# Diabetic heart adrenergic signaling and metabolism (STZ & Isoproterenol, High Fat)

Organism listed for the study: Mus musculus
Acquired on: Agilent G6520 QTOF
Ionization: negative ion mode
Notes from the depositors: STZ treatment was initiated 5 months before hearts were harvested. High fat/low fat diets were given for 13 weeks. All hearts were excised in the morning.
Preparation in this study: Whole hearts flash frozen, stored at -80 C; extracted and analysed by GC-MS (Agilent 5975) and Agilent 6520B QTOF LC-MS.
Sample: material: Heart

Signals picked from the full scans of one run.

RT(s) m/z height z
1600 789.360 1.1e3 1
1600 406.250 1.0e3 -
1600 909.442 9.6e2 -
1600 891.431 9.3e2 -
1600 738.373 9.3e2 -
1600 865.415 8.4e2 -
1600 833.394 8.2e2 -
1600 652.355 7.5e2 -
1600 1001.446 7.5e2 -
1601 847.422 1.5e3 -
1601 793.387 1.5e3 -
1601 404.236 1.3e3 -
1601 531.301 1.2e3 -
1601 436.283 1.1e3 -
1601 420.261 9.7e2 -
1601 261.131 9.6e2 -
1601 603.964 9.3e2 -
1601 485.273 9.1e2 -
1601 901.441 8.8e2 -
1601 743.401 8.7e2 -
1601 718.387 8.2e2 -
1601 850.416 8.2e2 -
1601 646.360 7.5e2 -
1602 339.038 1.4e3 -
1602 589.360 9.2e2 -
1602 820.399 9.0e2 -
1602 676.367 8.4e2 -
1602 714.376 8.2e2 -
1602 611.343 7.1e2 -
1603 364.240 1.3e3 -
1603 519.302 9.6e2 -
1603 516.301 9.0e2 -
1603 745.367 8.5e2 -
1603 334.148 6.9e2 -
1604 366.891 1.5e3 -
1604 208.074 1.0e3 -
1604 253.021 9.2e2 -
1604 740.391 8.4e2 -
1604 564.346 8.3e2 -
1604 779.390 8.1e2 -
1604 891.421 7.4e2 -
1605 565.327 1.4e3 -
1605 369.120 1.2e3 -
1605 529.290 1.1e3 -
1605 829.409 1.1e3 -
1605 414.259 9.1e2 -
1606 527.288 1.1e3 -
1606 710.361 1.1e3 -
1606 681.355 1.1e3 -
1606 304.173 1.1e3 -
1606 290.910 1.0e3 -
1606 736.378 9.8e2 -
1606 195.022 9.4e2 -
1606 478.289 7.9e2 -
1606 192.071 7.9e2 -
1606 747.376 7.6e2 -
1606 785.387 7.1e2 -
1606 651.357 6.9e2 -
1607 490.295 1.3e3 -
1607 274.058 1.2e3 -
1607 406.245 1.1e3 -
1607 505.279 1.1e3 -
1607 453.000 1.1e3 -
1607 278.156 1.1e3 -
1607 329.032 1.0e3 -
1607 313.910 8.9e2 -
1607 938.996 8.8e2 -
1607 546.324 7.2e2 -
1607 723.362 6.9e2 -
1608 405.013 1.6e3 -
1608 208.072 1.1e3 -
1608 347.087 1.1e3 -
1608 275.106 1.0e3 -
1608 529.296 1.0e3 -
1608 192.074 1.0e3 -
1608 693.973 6.8e2 -
1609 509.137 1.5e3 1
1609 429.010 1.4e3 -
1609 637.347 1.4e3 -
1609 349.080 1.2e3 -
1609 315.057 9.8e2 -
1609 117.041 9.3e2 -
1609 593.344 9.2e2 -
1609 531.304 9.1e2 -
1609 470.258 8.7e2 -
1609 486.258 8.4e2 -
1609 217.106 7.8e2 -
1609 678.225 7.6e2 -
1609 449.024 7.4e2 -
1610 447.021 1.0e3 -
1610 627.354 7.7e2 -
1610 311.035 7.6e2 -
1611 275.109 1.5e3 -
1611 430.997 1.0e3 -
1611 400.056 8.5e2 -
1612 233.051 1.5e3 -
1612 297.825 8.2e2 -
1613 314.908 9.6e2 -
1613 414.253 7.8e2 -
1614 401.052 1.4e3 -
1614 361.194 9.5e2 -
1614 645.353 7.0e2 -
1615 249.036 1.4e3 -
1615 330.923 1.1e3 -
1615 239.063 9.2e2 -
1615 370.874 7.5e2 -
1615 137.939 7.1e2 -
1616 195.911 1.0e3 -
1616 313.910 7.0e2 -
1616 691.974 6.8e2 -
1617 274.884 1.5e3 -
1617 260.922 1.3e3 -
1617 111.003 1.2e3 -
1617 230.919 8.9e2 -
1617 380.910 6.9e2 -
1618 365.226 1.1e3 -
1618 525.339 8.0e2 -
1618 765.356 7.9e2 -
1619 419.274 1.2e3 -
1619 338.902 9.3e2 -
1619 136.893 7.7e2 -
1620 321.078 1.4e3 -
1620 505.286 9.8e2 -
1620 474.291 9.6e2 -
1620 663.357 7.1e2 -
1621 392.246 7.4e2 -
1621 464.280 7.1e2 -
1622 176.902 1.4e3 -
1622 365.222 8.7e2 -
1623 637.349 1.0e3 -
1623 237.133 9.6e2 -
1623 504.301 9.5e2 -
1623 185.157 9.0e2 -
1623 193.059 8.4e2 -
1624 233.049 1.5e3 -
1624 544.111 8.5e2 -
1624 958.239 8.0e2 -
1624 530.314 7.9e2 -
1624 636.356 7.3e2 -
1625 476.331 1.1e3 -
1625 347.091 9.3e2 -
1625 619.344 7.0e2 -
1626 327.029 1.1e3 -
1626 290.905 9.0e2 -
1626 358.885 7.3e2 -
1627 477.293 8.8e2 -
1627 314.910 8.0e2 -
1628 643.366 9.1e2 -
1628 436.277 8.2e2 -
1629 383.072 1.1e3 -
1629 523.107 1.0e3 -
1629 490.294 9.6e2 -
1629 338.900 8.6e2 -
1630 380.906 8.5e2 -
1630 195.032 7.9e2 -
1631 432.268 1.5e3 -
1631 635.206 1.2e3 -
1631 637.344 9.4e2 -
1631 192.072 7.7e2 -
1632 350.864 1.0e3 -
1632 828.991 9.8e2 -
1632 385.067 9.2e2 -
1632 299.821 6.9e2 -
1633 475.306 1.2e3 -
1633 304.176 8.7e2 -
1634 213.188 1.2e3 -
1635 271.104 1.2e3 -
1635 423.272 7.7e2 -
1635 517.143 7.4e2 -
1636 360.127 1.3e3 -
1636 462.284 9.8e2 -
1636 345.090 9.2e2 -
1636 609.350 7.7e2 -
1637 530.967 9.4e2 -
1637 318.150 9.4e2 -
1638 448.273 1.2e3 -
1638 530.973 1.2e3 -
1638 594.967 1.1e3 -
1638 325.187 7.7e2 -
1638 202.057 7.6e2 -
1638 199.170 7.4e2 -
1639 593.133 9.8e2 1
1639 505.277 8.9e2 -
1639 329.281 7.5e2 -
1639 470.258 7.5e2 -
1640 539.145 8.9e2 -
1640 223.033 8.6e2 -
1640 338.897 7.2e2 -
1640 665.348 6.9e2 -
1640 283.062 6.8e2 -
1641 330.925 1.3e3 -
1641 321.206 9.3e2 -
1641 517.285 8.3e2 -
1642 428.140 1.3e3 -
1642 517.136 1.2e3 -
1642 569.100 1.1e3 -
1642 297.157 1.1e3 -
1642 314.911 9.6e2 -
1642 522.114 9.0e2 -
1642 531.289 7.2e2 -
1642 358.882 7.1e2 -
1642 595.128 6.9e2 -
1643 445.292 1.0e3 -
1643 290.906 9.2e2 -
1643 446.276 8.4e2 -
1643 547.110 7.7e2 -
1644 467.155 1.2e3 -
1644 279.163 1.2e3 -
1644 513.294 8.9e2 -
1644 476.333 8.7e2 -
1644 580.967 7.5e2 -
1644 644.960 7.5e2 -
1645 195.912 1.4e3 -
1645 463.124 1.3e3 -
1645 587.112 9.6e2 -
1645 353.203 9.6e2 -
1645 249.036 9.1e2 -
1645 450.303 8.9e2 -
1646 289.912 1.1e3 -
1646 414.260 7.3e2 -
1647 490.291 7.3e2 -
1648 475.297 9.8e2 -
1648 638.215 8.3e2 -
1648 505.270 8.0e2 -
1648 451.298 7.3e2 -
1649 416.270 1.6e3 -
1649 330.922 1.1e3 -
1649 404.235 8.4e2 -
1649 235.112 7.4e2 -
1651 434.296 1.5e3 -
1651 230.919 8.2e2 -
1651 465.284 7.7e2 -
1652 116.932 1.6e3 -
1652 275.220 8.9e2 -
1652 245.197 7.0e2 -
1653 271.102 1.4e3 -
1653 285.098 1.2e3 -
1653 323.193 8.3e2 -
1654 588.957 9.8e2 -
1654 302.932 8.2e2 -
1655 176.902 1.6e3 -
1655 367.239 1.2e3 -
1655 501.269 9.0e2 -
1655 290.908 7.9e2 -
1655 313.908 7.1e2 -
1656 208.074 1.2e3 -
1656 463.284 1.2e3 -
1656 691.981 9.3e2 -
1656 419.261 7.4e2 -
1657 714.191 1.1e3 -
1657 318.889 8.6e2 -
1658 349.206 1.2e3 -
1658 637.340 8.1e2 -
1658 351.215 7.5e2 -
1660 330.922 1.4e3 -
1660 274.056 1.0e3 -
1660 521.111 9.0e2 -
1660 197.959 8.5e2 -
1660 278.157 8.3e2 -
1660 488.279 8.1e2 -
1660 361.197 7.7e2 -
1660 476.318 7.1e2 -
1661 337.206 1.5e3 -
1661 715.187 1.1e3 1
1662 156.950 1.2e3 -
1662 1005.010 7.5e2 -
1663 314.909 1.0e3 -
1663 249.040 1.0e3 -
1663 350.862 9.2e2 -
1663 444.245 7.7e2 -
1664 330.979 1.2e3 -
1664 273.886 1.1e3 -
1664 381.233 1.0e3 -
1664 281.250 9.7e2 -
1664 253.023 7.2e2 -
1664 577.136 7.0e2 -
1665 489.286 1.3e3 -
1665 481.178 1.0e3 -
1665 340.206 8.0e2 -
1665 425.261 7.4e2 -
1666 174.061 1.6e3 -
1666 285.102 1.4e3 -
1666 327.024 8.9e2 -
1667 275.111 1.2e3 -
1667 462.281 7.2e2 -
1668 392.288 1.1e3 -
1668 635.351 9.6e2 -
1669 176.899 1.5e3 -
1669 513.301 9.0e2 -
1669 469.280 7.4e2 -
1670 448.267 8.6e2 -
1670 111.004 7.4e2 -
1671 434.298 1.3e3 -
1673 176.901 1.5e3 -
1673 351.221 1.4e3 1
1673 959.974 1.3e3 -
1673 249.037 8.3e2 -
1674 192.072 8.6e2 -
1674 619.352 6.9e2 -
1675 311.169 9.8e2 -
1675 488.287 7.4e2 -
1675 966.000 6.9e2 -
1676 828.992 9.2e2 -
1676 459.302 8.6e2 -
1676 316.885 8.1e2 -
1677 435.277 9.9e2 -
1677 404.238 8.2e2 -
1678 285.097 1.3e3 -
1679 314.907 1.1e3 -
1679 395.248 8.3e2 -
1679 132.999 7.0e2 -
1680 617.350 8.2e2 -
1680 274.058 7.3e2 -
1681 161.844 1.0e3 -
1681 260.922 1.0e3 -
1681 577.142 9.2e2 -
1681 330.292 8.9e2 -
1682 699.380 7.5e2 -
1684 447.271 1.4e3 -
1684 325.183 1.1e3 -
1684 249.041 1.0e3 -
1684 434.291 9.0e2 -
1684 390.307 7.1e2 -
1685 285.101 1.4e3 -
1685 230.919 7.3e2 -
1686 577.144 9.5e2 1
1687 553.203 8.1e2 -
1688 489.284 1.3e3 -
1688 339.196 8.3e2 -
1689 459.302 6.9e2 -
1690 280.906 8.5e2 -
1691 589.173 9.0e2 1
1691 466.129 8.1e2 -
1692 249.038 1.0e3 -
1693 335.905 1.1e3 -
1693 390.296 9.1e2 -
1693 448.273 8.2e2 -
1693 268.907 8.1e2 -
1693 380.905 7.3e2 -
1694 396.867 1.5e3 -
1694 273.884 7.9e2 -
1694 617.357 7.4e2 -
1696 330.982 1.0e3 -
1696 256.238 9.3e2 -
1696 409.252 8.9e2 -
1696 345.090 8.4e2 -
1696 280.985 8.3e2 -
1697 515.286 6.9e2 -
1698 422.236 8.2e2 -
1698 327.026 7.5e2 -
1699 959.976 1.3e3 -
1699 553.198 1.1e3 -
1699 368.250 8.0e2 -
1699 434.294 7.8e2 -
1700 316.885 9.5e2 -
1701 589.173 9.3e2 1
1702 727.361 7.3e2 -
1703 369.242 1.1e3 -
1703 475.294 7.7e2 -
1705 369.245 1.1e3 -
1705 333.270 1.1e3 -
1705 136.894 9.8e2 -
1705 290.906 7.0e2 -
1706 273.883 9.0e2 -
1706 422.231 7.7e2 -
1707 416.269 1.0e3 -
1707 407.160 8.2e2 -
1707 393.290 7.6e2 -
1708 337.902 1.1e3 -
1708 448.271 8.5e2 -
1708 463.149 7.4e2 -
1709 313.257 7.4e2 -
1709 293.179 7.4e2 -
1709 120.038 7.0e2 -
1710 249.041 1.3e3 -
1710 318.151 1.1e3 -
1710 699.387 8.2e2 -
1710 602.243 7.9e2 -
1711 443.243 7.6e2 -
1713 209.938 8.1e2 -
1713 269.249 7.4e2 -
1713 422.236 6.9e2 -
1713 503.283 6.8e2 -
1714 432.266 1.1e3 -
1714 473.285 9.5e2 -
1714 274.886 1.1e3 -
1714 409.247 8.4e2 -
1714 212.084 7.0e2 -
1715 259.924 1.5e3 -
1716 214.916 1.5e3 -
1716 461.288 1.3e3 -
1716 673.357 8.4e2 -
1717 177.043 1.5e3 -
1718 195.909 1.5e3 -
1718 318.887 1.0e3 -
1718 335.905 9.5e2 -
1718 193.059 7.9e2 -
1719 635.357 8.7e2 -
1720 480.973 7.7e2 -
1720 697.176 7.4e2 -
